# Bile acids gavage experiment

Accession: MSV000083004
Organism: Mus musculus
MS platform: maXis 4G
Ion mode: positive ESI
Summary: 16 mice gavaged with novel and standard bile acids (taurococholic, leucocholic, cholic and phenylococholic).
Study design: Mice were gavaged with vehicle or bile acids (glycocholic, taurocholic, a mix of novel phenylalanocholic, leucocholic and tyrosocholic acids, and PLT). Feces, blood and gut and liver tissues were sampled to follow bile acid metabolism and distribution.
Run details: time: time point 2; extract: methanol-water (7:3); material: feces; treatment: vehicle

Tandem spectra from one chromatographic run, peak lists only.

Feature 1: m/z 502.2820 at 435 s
109.0996,88;346.9795,79;397.2383,167;415.2509,508
416.2516,125;433.2632,574;434.2635,230;435.2693,81
451.2765,999;452.2772,113

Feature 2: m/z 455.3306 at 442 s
115.0402,326;121.1042,76;123.0263,46;155.0045,36
274.9404,36;311.1883,37;321.2540,37;422.2185,38
450.2589,36;455.3332,999

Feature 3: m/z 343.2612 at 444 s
109.1049,191;133.1074,145;149.1017,104;222.9503,111
240.2334,108;317.1779,148;321.2030,219;339.2212,999
340.2170,320;341.2680,105

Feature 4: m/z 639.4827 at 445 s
321.2099,52;339.2193,493;340.2223,70;346.2673,75
357.2304,999;358.2339,175;375.2410,562;376.2437,82
639.4827,175

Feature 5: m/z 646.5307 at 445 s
345.2357,377;346.2696,999;347.2199,41;347.2719,182

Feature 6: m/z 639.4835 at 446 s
321.2083,76;339.2212,529;340.2228,147;341.2099,44
346.2729,47;357.2300,999;358.2341,242;375.2404,424
376.2413,108;639.4810,133

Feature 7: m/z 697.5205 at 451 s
191.1174,27;197.1180,25;205.1413,27;239.1107,27
321.2683,25;323.2071,29;346.2714,50;352.2702,29
436.3153,36;697.5198,999

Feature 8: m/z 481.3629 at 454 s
109.1042,83;119.0894,64;137.0623,59;161.1360,56
165.0903,63;313.2719,109;464.2831,66;479.2718,77
479.3108,120;481.3616,999

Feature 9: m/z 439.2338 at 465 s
123.0464,49;319.1933,196;320.1996,47;337.2021,999
338.2045,165;355.2132,98

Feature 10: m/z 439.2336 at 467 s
97.0698,51;131.0053,59;145.1039,68;149.0642,51
177.0869,56;319.1944,320;320.1981,52;337.2036,999
338.2057,260;361.2397,60

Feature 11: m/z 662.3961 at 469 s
87.0491,90;237.1760,114;309.2409,263;310.2423,203
377.2651,999;378.2661,254;543.2531,75;544.2822,77
547.3688,90;662.4005,549

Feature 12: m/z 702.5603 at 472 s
346.2750,93;348.2868,999;349.2906,196;350.2901,64
377.2644,502;378.2735,92

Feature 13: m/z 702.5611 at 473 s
348.2867,999;349.2895,144;377.2665,450;378.2664,167

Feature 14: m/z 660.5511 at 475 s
335.2543,124;348.2855,999;349.2859,181

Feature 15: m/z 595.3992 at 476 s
317.1769,835;318.1797,123;335.1890,999;336.1919,259
337.2524,44;358.2034,40;462.2639,41

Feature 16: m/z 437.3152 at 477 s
95.0922,94;109.1023,152;137.0627,90;279.2371,80
317.1385,79;317.1792,767;318.1797,88;335.1875,999
336.1921,155;337.1933,81

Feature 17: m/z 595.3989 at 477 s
317.1778,928;318.1750,136;319.1836,47;335.1884,999
336.1882,274

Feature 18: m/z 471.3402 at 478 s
121.1073,48;137.1003,47;151.0793,75;172.0472,84
191.1120,46;321.2408,78;321.2768,374;322.2823,168
420.3016,53;471.3428,999

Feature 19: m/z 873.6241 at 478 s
133.0911,57;145.0852,52;147.1042,133;221.0875,55
235.1542,52;239.1424,53;317.1789,666;318.1776,290
335.1878,999;336.1925,241

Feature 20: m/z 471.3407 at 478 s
110.0747,40;136.0587,32;155.0089,71;165.0524,34
165.0917,30;172.0498,26;321.2741,333;322.2759,153
456.2650,29;471.3386,999

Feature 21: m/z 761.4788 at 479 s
133.0898,72;177.1145,63;184.0738,72;205.1532,48
301.1835,51;311.1424,72;323.1951,72;471.3456,128
664.4332,51;761.4796,999

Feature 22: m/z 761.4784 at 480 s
162.1255,47;184.0738,102;191.1272,53;311.1509,57
323.1959,57;324.1998,66;463.2787,57;471.3461,61
664.4419,55;761.4760,999

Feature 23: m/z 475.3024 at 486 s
93.0770,78;111.1274,64;145.0296,557;175.0776,60
177.0561,999;178.0582,180;186.0598,85;221.1304,68
317.1689,65;332.2240,59

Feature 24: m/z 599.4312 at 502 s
319.1925,199;320.1971,45;325.2108,89;337.2033,999
338.2050,265;355.2130,199

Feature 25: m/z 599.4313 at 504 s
206.0438,41;319.1935,227;320.1975,59;325.2081,57
337.2047,999;338.2076,235;339.2087,55;355.2142,82

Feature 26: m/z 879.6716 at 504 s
319.1954,208;320.1996,56;337.2045,999;338.2055,130
355.2151,142;599.4185,48

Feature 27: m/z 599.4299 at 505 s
95.0909,54;251.1614,50;287.2086,44;319.1932,229
320.1918,99;337.2047,999;338.2049,123;355.2150,229
356.2091,71;360.2164,75

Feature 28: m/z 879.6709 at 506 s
129.0946,75;133.0891,140;143.1086,95;147.0954,51
319.1929,166;337.2034,999;338.2108,204;355.2122,272
599.4310,67;602.4429,54

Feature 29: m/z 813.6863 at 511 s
133.0884,163;147.1018,89;184.0744,999;185.0747,62
205.1435,116;207.9986,68;227.1284,42;235.1583,48
249.1693,57

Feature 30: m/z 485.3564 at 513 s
83.0935,26;153.0989,28;179.0708,46;181.0869,26
192.0439,26;193.1255,25;197.0797,35;255.1234,30
283.2613,44;485.3550,999

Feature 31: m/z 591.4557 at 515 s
126.0274,37;222.9110,50;243.1220,38;293.1661,35
293.2115,135;294.2138,38;305.2471,46;321.2389,116
322.2408,70;591.4570,999

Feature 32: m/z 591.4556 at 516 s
145.0713,57;239.1326,60;243.2032,58;293.2083,429
294.2111,139;321.2404,159;322.2326,148;323.1862,57
351.2238,74;591.4533,999

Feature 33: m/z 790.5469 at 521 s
89.0641,245;103.0796,79;127.0789,82;133.0897,402
145.1277,109;147.1004,108;177.1141,167;184.0740,999
191.1297,116;265.2034,69

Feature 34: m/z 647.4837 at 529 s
103.0812,63;131.0777,54;221.1384,49;227.1258,63
333.2428,205;337.2326,999;338.2295,163;526.2545,64
645.4623,56;647.4797,196

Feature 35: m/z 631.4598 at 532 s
177.1143,90;211.0971,100;251.1305,96;263.1214,74
271.2451,70;295.1628,71;325.2139,142;327.2247,999
328.2288,122;629.4601,70

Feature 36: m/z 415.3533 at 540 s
95.0903,86;97.1111,59;138.0698,60;145.1019,64
151.0781,999;152.0788,101;177.0910,145;184.8890,58
191.1083,283;206.1190,82

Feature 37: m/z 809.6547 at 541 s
89.0664,145;103.0810,155;133.0903,164;147.1034,341
177.1141,250;184.0748,999;191.1271,180;205.1443,138
208.0068,158;387.2329,96

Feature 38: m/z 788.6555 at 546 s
89.0644,87;133.0887,154;147.1038,135;158.0938,65
177.1154,104;184.0741,999;185.0834,73;191.1294,136
199.0947,66;235.1518,65

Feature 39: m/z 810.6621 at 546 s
89.0658,88;133.0874,108;159.1429,86;177.1140,187
184.0745,999;191.1333,91;199.0990,121;203.1676,102
213.1119,124;222.1542,84

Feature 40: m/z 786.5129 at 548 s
133.0885,443;145.1281,199;147.1043,203;159.1403,197
177.1145,217;184.0751,999;191.1287,570;205.1494,166
213.1091,234;257.1343,197

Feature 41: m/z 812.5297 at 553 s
89.0647,135;101.0630,147;117.0941,127;133.0898,143
147.1028,205;177.1137,186;184.0749,999;191.1264,343
213.1096,150;243.1191,118

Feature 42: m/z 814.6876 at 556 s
89.0648,65;133.0905,107;145.1238,61;147.1044,106
177.1113,99;184.0739,999;185.0762,102;191.1283,68
205.1441,60;208.0003,128

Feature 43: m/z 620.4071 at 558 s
161.1252,624;175.1379,586;186.0761,999;199.0932,816
251.1061,615;317.1172,547;458.0060,576;545.3428,864
617.4667,730;618.4660,807

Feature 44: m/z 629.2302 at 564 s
103.0211,42;209.0697,41;307.1543,53;331.1007,999
332.1072,167;333.1149,83;343.1010,529;344.1040,72
629.2256,45

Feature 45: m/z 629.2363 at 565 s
177.0627,64;242.9217,69;270.9864,81;331.0992,999
332.0963,87;343.0993,354;344.1036,166;444.8802,96
452.8270,69;627.4426,118

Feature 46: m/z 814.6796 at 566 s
101.0652,66;117.0930,65;133.0880,102;147.1061,64
177.1165,79;184.0737,999;185.0816,84;191.1299,177
207.9982,105;461.2611,53

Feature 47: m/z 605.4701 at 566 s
240.9227,45;251.1836,43;307.2238,419;308.2289,93
309.1215,99;321.2364,196;322.2494,50;343.1667,53
390.2634,48;605.4783,999

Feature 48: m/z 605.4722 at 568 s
135.0023,83;240.9214,48;277.1295,48;302.8571,46
307.2243,330;308.2246,49;309.1234,45;321.2403,121
603.4692,57;605.4724,999

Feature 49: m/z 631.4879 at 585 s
101.1057,50;195.0997,72;226.9468,54;321.2336,270
322.2451,84;333.2387,999;334.2431,136;335.2431,61
532.4281,48;631.4959,143

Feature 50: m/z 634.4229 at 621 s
203.1675,72;226.9495,999;313.1648,72;359.0382,74
362.9178,277;363.2195,79;385.2252,72;430.9034,157
500.9455,70;631.5564,84

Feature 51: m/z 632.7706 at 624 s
135.0047,72;139.1503,65;184.0698,67;195.0937,96
226.9519,999;247.0155,71;294.9339,72;362.9268,244
430.9162,96;570.8384,69

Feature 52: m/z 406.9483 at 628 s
135.0055,999;137.0631,88;181.0832,67;195.1034,62
221.1114,116;237.1152,116;249.0758,49;251.1294,52
270.9755,48;405.2964,85

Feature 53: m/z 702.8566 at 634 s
135.0063,103;157.1251,100;158.9638,95;175.0954,107
226.9512,999;313.1964,95;362.9229,148;430.9035,109
438.2886,108;525.3456,103

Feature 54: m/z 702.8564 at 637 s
133.0856,117;135.0066,179;158.9655,353;186.1205,92
226.9523,999;227.9520,86;235.1541,87;342.2132,72
447.2888,122;622.4229,72

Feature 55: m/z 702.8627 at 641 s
158.9665,142;191.1280,95;215.1349,96;226.9502,999
233.1755,105;294.9442,120;362.9236,189;430.9107,152
447.2882,190;621.4290,93

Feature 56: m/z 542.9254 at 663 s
135.0065,999;136.0087,90;162.0546,86;181.0866,72
200.9569,202;205.0478,75;237.1155,77;256.2552,67
270.9749,189;353.2036,83

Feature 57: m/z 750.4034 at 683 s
123.0460,80;135.0074,200;216.9247,74;226.9552,135
227.1268,86;270.9802,319;709.3798,999;710.3922,303
711.3857,571;712.3829,107

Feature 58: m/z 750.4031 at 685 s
135.0028,89;209.0809,57;226.9530,128;270.9800,156
351.1740,42;413.2800,44;709.3763,999;710.3801,599
711.3821,636;712.3827,115

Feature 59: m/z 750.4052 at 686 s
135.0045,58;199.0980,49;215.1415,53;226.9543,63
227.1263,52;270.9783,162;709.3802,999;710.3838,344
711.3804,424;712.3775,164

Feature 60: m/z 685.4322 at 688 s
81.0749,91;193.0902,89;197.0807,136;217.1301,89
255.1162,87;343.1462,77;363.9258,75;411.1914,100
683.5604,107;685.4396,999

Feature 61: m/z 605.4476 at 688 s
135.0067,136;146.9977,48;200.9545,94;205.0462,64
297.0753,50;325.2096,75;343.2129,58;400.2646,74
471.2472,75;605.4512,999

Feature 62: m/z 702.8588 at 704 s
158.9665,92;162.0489,76;197.0742,93;226.9496,999
227.9571,93;237.1113,104;251.1165,65;294.9381,97
362.9234,207;499.3576,79

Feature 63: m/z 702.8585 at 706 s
94.0459,53;157.1055,54;158.9664,85;172.9830,62
175.1395,53;226.9530,999;295.1561,71;362.9183,190
401.3258,58;430.9040,136

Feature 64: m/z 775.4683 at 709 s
136.0909,76;159.1357,82;177.1059,101;213.1111,74
233.0753,68;399.1555,87;491.2530,72;638.9458,68
639.5010,999;640.4944,263

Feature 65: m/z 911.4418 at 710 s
158.9705,197;226.9534,999;227.9556,149;294.9413,97
337.1701,74;352.9914,52;362.9382,60;433.9906,56
640.5094,75;908.7413,51

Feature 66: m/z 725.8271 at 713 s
157.1222,60;226.9560,51;270.9729,77;369.1887,82
438.2819,60;506.3234,51;685.4312,999;686.4384,322
687.4345,62;725.8296,75

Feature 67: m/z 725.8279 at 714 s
215.1448,52;226.9517,46;389.2578,45;685.4344,999
686.4366,331;687.4424,111

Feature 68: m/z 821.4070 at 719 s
158.1198,48;161.0208,67;226.9453,92;268.1682,43
349.1973,43;439.2103,45;443.3666,45;685.4359,999
686.4371,476;687.4453,114

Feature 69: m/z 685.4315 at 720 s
685.4321,999

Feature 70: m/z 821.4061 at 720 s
159.1439,77;226.9535,77;270.9714,68;295.1552,63
306.1935,61;311.0129,57;685.4368,999;686.4381,512
687.4419,106;703.4377,76

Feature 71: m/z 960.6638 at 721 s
226.9512,978;227.9532,114;237.1271,75;294.1344,152
294.9379,425;295.0994,76;295.1505,999;296.1562,196
297.1610,97;298.9659,77

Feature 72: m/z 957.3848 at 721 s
158.9661,103;226.9519,999;291.1530,78;293.1317,274
293.1775,75;294.1417,90;294.9390,109;295.1161,162
295.1488,623;430.9073,75

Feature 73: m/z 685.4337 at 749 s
135.0047,65;163.0021,49;175.0305,29;211.0961,32
279.1560,31;309.1352,38;346.0047,38;347.1211,36
480.2221,32;685.4385,999

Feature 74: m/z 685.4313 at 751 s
135.0045,65;159.0418,43;181.0873,57;226.9574,78
241.1316,47;259.1339,48;295.1569,47;331.2469,57
683.6339,42;685.4329,999

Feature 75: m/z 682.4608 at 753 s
223.0923,344;226.9576,659;270.9815,999;277.1806,330
328.0632,325;379.1613,373;423.2307,330;440.2206,340
607.4167,325;663.4510,340

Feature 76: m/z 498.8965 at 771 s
90.9824,134;123.0482,107;137.0618,81;158.9666,818
197.0788,100;226.9511,999;238.1167,98;239.1332,91
267.1145,78;497.2438,96

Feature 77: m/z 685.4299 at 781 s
200.9466,66;223.0987,89;230.9953,111;247.1323,65
293.1385,80;341.1258,57;342.9783,58;383.2093,99
411.1874,64;685.4380,999

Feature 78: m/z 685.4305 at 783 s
151.0766,451;175.0296,408;209.0781,414;221.1195,451
226.9536,999;263.1690,439;297.2785,408;301.0279,439
303.1886,426;457.1819,402

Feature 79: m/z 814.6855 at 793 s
103.0773,101;117.0910,88;184.0752,999;186.1273,87
191.1254,80;200.9523,78;207.9958,332;627.5264,129
812.5422,148;814.6828,123

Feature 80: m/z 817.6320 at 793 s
103.0774,97;143.1134,100;184.0758,999;191.1290,135
209.1309,105;289.9724,108;356.8301,88;441.4249,89
813.6822,105;815.7032,157

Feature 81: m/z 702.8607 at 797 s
158.9673,171;226.9505,999;362.9263,192;430.9096,91

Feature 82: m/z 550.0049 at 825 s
95.0162,95;113.9685,130;115.9622,653;131.9787,125
133.9726,999;134.9750,91;135.0055,97;151.9830,534
202.9569,103;510.8319,161

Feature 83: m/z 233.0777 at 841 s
114.9699,60;132.9070,95;140.9233,65;160.9113,125
168.9263,197;186.9362,387;202.9551,116;204.9454,999
205.9391,154;227.9667,52
